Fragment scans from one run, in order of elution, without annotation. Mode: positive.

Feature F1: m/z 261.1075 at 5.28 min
* 261.108=1000
* 113.060=427
* 194.017=232
* 243.196=232
* 244.147=217
* 225.188=196
* 141.089=174
* 243.171=174
* 167.035=152
* 233.053=152
* 215.057=145

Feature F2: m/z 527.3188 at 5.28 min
* 527.318=1000
* 385.212=463
* 161.145=446
* 339.214=397
* 494.037=372
* 143.111=364
* 525.315=364
* 93.070=322
* 278.149=322
* 125.096=314
* 363.663=314
* 95.086=298
* 355.218=298
* 171.116=289
* 241.114=289
* 235.137=281
* 266.149=281
* 173.143=273
* 227.160=273
* 259.008=273
* 268.076=264
* 287.074=264

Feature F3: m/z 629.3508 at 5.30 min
* 441.245=1000
* 369.225=903
* 227.128=562
* 469.244=535
* 245.139=491
* 612.354=491
* 163.117=447
* 611.336=438
* 125.094=421
* 299.158=421
* 171.104=412
* 489.294=395
* 611.375=377
* 442.250=368
* 627.388=368
* 139.036=360
* 189.104=360
* 267.176=360
* 280.245=324
* 437.273=324
* 509.318=324
* 111.084=316

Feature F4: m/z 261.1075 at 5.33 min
* 261.109=1000
* 113.058=511
* 238.086=207
* 204.083=185
* 155.102=174
* 228.153=174
* 172.081=163
* 244.203=163
* 191.043=158
* 225.116=136
* 123.082=125
* 215.040=125
* 226.160=125
* 167.099=114
* 207.138=114
* 243.200=114
* 161.129=87
* 197.119=87

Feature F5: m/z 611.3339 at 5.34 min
* 611.339=1000
* 609.324=214
* 609.412=174
* 608.380=162
* 197.116=150
* 577.364=147
* 251.173=125
* 350.224=125
* 423.230=125
* 227.124=119
* 597.309=113
* 371.194=110
* 114.088=107
* 183.077=107
* 388.178=107
* 591.281=107
* 198.073=104
* 187.097=101
* 206.128=101
* 235.158=101
* 349.133=101
* 595.225=101

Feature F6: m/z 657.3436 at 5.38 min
* 338.109=1000
* 340.114=734
* 337.101=631
* 227.128=623
* 339.109=580
* 621.330=524
* 469.241=353
* 639.340=337
* 415.232=322
* 149.060=298
* 451.233=266
* 397.229=262
* 189.113=246
* 393.273=214
* 482.311=202
* 463.305=182
* 231.102=179
* 407.181=179
* 201.127=163
* 622.327=159
* 147.079=155
* 163.054=155

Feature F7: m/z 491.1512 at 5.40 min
* 334.097=1000
* 149.059=234
* 105.034=146
* 475.106=136
* 335.100=81
* 160.989=61
* 179.000=59
* 285.065=56
* 371.081=53
* 389.090=36
* 215.023=30
* 476.112=30
* 150.062=28
* 197.012=27
* 267.053=26
* 477.112=24
* 336.093=21
* 372.087=21

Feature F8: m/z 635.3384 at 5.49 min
* 635.344=1000
* 249.109=315
* 337.104=231
* 589.280=212
* 633.397=205
* 339.254=194
* 319.226=179
* 409.229=179
* 633.348=172
* 369.222=168
* 459.346=168
* 259.165=165
* 447.231=165
* 436.745=157
* 475.233=157
* 513.277=157
* 163.110=135
* 205.123=135
* 299.258=135
* 338.108=135
* 321.183=132
* 337.238=132

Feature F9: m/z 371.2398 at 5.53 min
* 371.242=1000
* 127.114=117
* 189.113=113
* 228.131=103
* 97.101=95
* 155.110=87
* 125.102=81
* 217.083=79
* 369.259=75
* 350.773=73
* 360.202=73
* 99.043=69
* 107.086=69
* 181.099=67
* 186.070=67
* 245.141=67
* 355.225=67
* 201.161=63
* 258.178=63
* 268.272=63
* 190.113=61
* 153.140=59

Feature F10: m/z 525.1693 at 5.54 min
* 525.173=1000
* 189.124=72
* 523.315=71
* 361.291=65
* 491.257=55
* 97.099=53
* 371.215=53
* 523.363=53
* 483.274=50
* 154.139=49
* 490.264=49
* 213.120=46
* 333.089=46
* 95.086=44
* 193.125=44
* 347.183=44
* 491.341=44
* 509.308=44
* 522.339=44
* 323.003=43
* 153.090=41
* 193.155=41

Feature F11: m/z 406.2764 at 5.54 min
* 371.242=1000
* 245.140=521
* 227.128=513
* 101.059=386
* 267.121=361
* 97.066=319
* 322.144=319
* 197.192=302
* 147.040=277
* 121.104=269
* 127.107=252
* 140.078=244
* 219.160=244
* 247.125=244
* 359.004=244
* 153.085=227
* 171.109=227
* 283.053=227
* 291.271=227
* 372.237=227
* 95.084=219
* 179.034=219

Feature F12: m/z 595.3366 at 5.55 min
* 595.340=1000
* 593.285=212
* 593.396=206
* 319.127=184
* 125.099=171
* 227.125=152
* 304.169=139
* 593.363=133
* 466.811=130
* 167.071=127
* 237.151=127
* 421.210=127
* 169.093=120
* 123.118=117
* 184.103=114
* 227.165=114
* 351.183=114
* 428.304=114
* 411.242=111
* 419.248=108
* 253.145=104
* 172.123=101

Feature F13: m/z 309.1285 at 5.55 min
* 309.130=1000
* 289.204=68
* 293.204=63
* 217.053=48
* 307.128=48
* 99.083=45
* 291.193=44
* 268.088=40
* 163.110=39
* 193.123=39
* 254.047=39
* 263.200=39
* 307.156=39
* 97.105=37
* 275.194=37
* 107.053=36
* 139.111=36
* 180.992=35
* 275.166=35
* 95.082=33
* 113.059=33
* 119.090=33

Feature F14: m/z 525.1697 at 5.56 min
* 525.170=1000
* 360.275=98
* 143.106=48
* 301.223=46
* 339.143=46
* 491.375=46
* 523.321=45
* 333.092=43
* 171.100=41
* 245.081=41
* 349.248=41
* 197.040=40
* 431.292=39
* 109.065=38
* 139.109=38
* 144.109=37
* 218.131=37
* 227.128=37
* 269.175=37
* 99.041=36
* 197.105=36
* 311.140=36

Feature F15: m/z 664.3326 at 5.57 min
* 664.338=1000
* 475.230=655
* 662.376=421
* 249.109=330
* 437.208=301
* 662.424=225
* 476.240=191
* 662.412=182
* 125.097=177
* 478.253=177
* 661.389=177
* 275.184=167
* 474.268=167
* 274.197=163
* 405.209=163
* 175.077=158
* 203.139=158
* 228.136=158
* 229.144=158
* 371.186=158
* 397.223=158
* 547.229=158

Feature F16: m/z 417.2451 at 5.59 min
* 227.126=1000
* 399.237=948
* 109.106=383
* 189.109=322
* 245.143=313
* 171.105=278
* 97.097=270
* 399.167=270
* 223.143=261
* 310.263=261
* 111.077=252
* 223.113=252
* 123.089=244
* 167.102=244
* 245.072=244
* 397.291=244
* 397.319=244
* 119.087=235
* 209.132=235
* 228.128=226
* 246.146=226
* 339.221=226

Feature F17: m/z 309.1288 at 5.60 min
* 309.131=1000
* 293.210=310
* 193.119=59
* 101.061=51
* 275.204=51
* 267.063=50
* 95.084=47
* 112.117=45
* 161.097=45
* 105.072=42
* 137.131=42
* 289.176=42
* 149.093=41
* 124.085=38
* 167.113=38
* 175.152=38
* 307.155=38
* 145.098=37
* 290.171=37
* 181.156=36
* 219.136=36
* 293.286=36

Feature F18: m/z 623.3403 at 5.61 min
* 623.341=1000
* 211.095=204
* 621.371=184
* 435.236=128
* 209.117=126
* 621.303=123
* 95.084=118
* 621.353=113
* 122.081=106
* 245.194=101
* 433.252=96
* 415.966=93
* 93.065=91
* 249.051=91
* 353.265=91
* 125.068=88
* 261.095=88
* 295.162=88
* 384.238=88
* 620.403=88
* 359.196=83
* 203.069=81

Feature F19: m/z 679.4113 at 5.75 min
* 679.415=1000
* 677.351=286
* 491.311=217
* 677.398=202
* 641.401=178
* 351.119=148
* 367.228=142
* 298.146=117
* 223.161=111
* 393.289=111
* 457.283=111
* 605.920=111
* 211.081=108
* 227.165=108
* 448.297=108
* 275.169=102
* 355.211=102
* 167.105=99
* 256.157=99
* 379.215=99
* 523.352=99
* 249.116=96

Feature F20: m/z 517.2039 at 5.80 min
* 149.059=1000
* 193.086=453
* 307.117=365
* 113.057=298
* 233.077=293
* 213.110=287
* 279.194=287
* 515.279=254
* 150.066=243
* 291.199=227
* 209.061=188
* 250.150=188
* 309.132=188
* 123.118=182
* 514.343=182
* 96.050=177
* 455.324=177
* 487.306=177
* 225.189=171
* 514.754=171
* 351.115=166
* 370.260=166

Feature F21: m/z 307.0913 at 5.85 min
* 291.195=1000
* 113.060=805
* 181.131=780
* 95.090=707
* 213.247=707
* 163.077=683
* 114.099=658
* 305.219=658
* 109.101=634
* 290.180=634
* 201.132=610
* 209.149=610
* 229.059=610
* 145.095=585
* 280.142=585
* 155.139=536
* 272.160=536
* 123.115=512
* 190.122=512
* 305.156=512
* 206.145=463
* 219.174=414

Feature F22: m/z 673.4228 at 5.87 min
* 671.448=1000
* 486.329=419
* 187.139=310
* 457.249=305
* 653.407=276
* 655.419=253
* 673.432=253
* 379.157=230
* 175.108=224
* 497.354=224
* 612.368=224
* 657.399=213
* 178.991=207
* 265.164=207
* 405.259=207
* 197.136=201
* 299.209=201
* 335.192=201
* 127.112=195
* 159.081=195
* 186.100=195
* 210.156=195

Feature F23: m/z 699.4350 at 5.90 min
* 699.442=1000
* 353.234=492
* 697.432=459
* 299.144=426
* 163.078=385
* 666.408=344
* 355.188=336
* 696.418=336
* 111.044=320
* 173.108=303
* 191.092=303
* 694.354=303
* 256.157=295
* 470.294=295
* 151.140=279
* 239.090=279
* 319.167=279
* 278.226=271
* 522.290=271
* 593.342=271
* 655.427=271
* 157.071=262

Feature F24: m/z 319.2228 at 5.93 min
* 319.220=1000
* 301.212=546
* 255.106=338
* 291.073=315
* 301.275=285
* 237.221=269
* 247.172=261
* 239.243=238
* 181.158=223
* 206.153=223
* 208.140=223
* 274.141=200
* 109.026=169
* 317.372=169
* 178.996=154
* 234.151=154
* 97.065=146
* 124.036=146
* 249.063=62

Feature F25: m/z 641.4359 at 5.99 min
* 623.430=1000
* 137.131=690
* 606.416=500
* 638.371=449
* 307.206=430
* 435.318=424
* 605.423=348
* 203.104=342
* 365.241=342
* 641.440=342
* 95.084=335
* 347.232=272
* 607.399=266
* 189.124=260
* 201.149=260
* 113.093=253
* 580.411=253
* 233.130=247
* 147.088=234
* 227.130=234
* 335.110=234
* 639.362=234

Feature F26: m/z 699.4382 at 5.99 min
* 699.442=1000
* 683.428=150
* 697.433=126
* 279.149=117
* 681.427=108
* 454.339=101
* 679.381=96
* 637.410=94
* 213.050=92
* 696.379=87
* 109.107=83
* 349.211=81
* 303.197=78
* 511.333=78
* 193.120=76
* 513.295=76
* 251.104=74
* 512.766=74
* 696.432=74
* 151.118=72
* 245.122=72
* 277.213=72

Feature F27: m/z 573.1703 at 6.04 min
* 573.168=1000
* 365.133=267
* 313.272=153
* 227.129=146
* 366.147=112
* 265.142=102
* 279.196=95
* 553.213=95
* 177.122=90
* 279.163=90
* 398.232=83
* 237.180=78
* 243.127=78
* 370.258=78
* 557.370=78
* 95.065=75
* 95.086=75
* 233.066=75
* 239.135=75
* 399.230=75
* 413.252=75
* 475.264=75

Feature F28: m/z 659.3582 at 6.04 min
* 365.135=1000
* 317.204=118
* 366.136=110
* 163.076=85
* 451.323=67
* 163.115=62
* 657.400=60
* 291.154=58
* 437.343=58
* 333.213=50
* 435.305=49
* 230.173=48
* 321.197=47
* 642.360=47
* 191.145=44
* 657.436=42
* 157.120=41
* 403.827=41
* 453.258=41
* 191.101=40
* 367.136=40
* 319.116=39

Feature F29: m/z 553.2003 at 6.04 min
* 553.202=1000
* 149.077=288
* 550.329=241
* 149.059=235
* 551.284=229
* 499.331=224
* 215.136=218
* 331.094=218
* 434.243=218
* 537.235=218
* 293.207=206
* 399.217=206
* 240.106=200
* 227.124=194
* 404.191=194
* 152.947=188
* 280.115=188
* 443.222=188
* 177.170=182
* 213.108=182
* 535.317=182
* 177.088=177

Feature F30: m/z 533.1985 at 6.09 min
* 362.128=1000
* 163.076=428
* 105.032=256
* 503.139=254
* 149.061=177
* 381.097=172
* 363.132=164
* 399.113=151
* 521.153=124
* 169.088=116
* 522.160=97
* 160.990=92
* 531.320=86
* 189.111=80
* 323.057=80
* 240.092=78
* 261.141=78
* 322.209=74
* 331.179=74
* 499.328=74
* 215.026=71
* 302.110=69

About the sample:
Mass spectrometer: maXis
Method: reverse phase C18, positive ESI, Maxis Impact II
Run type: blank
Data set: Lululemon clothes study
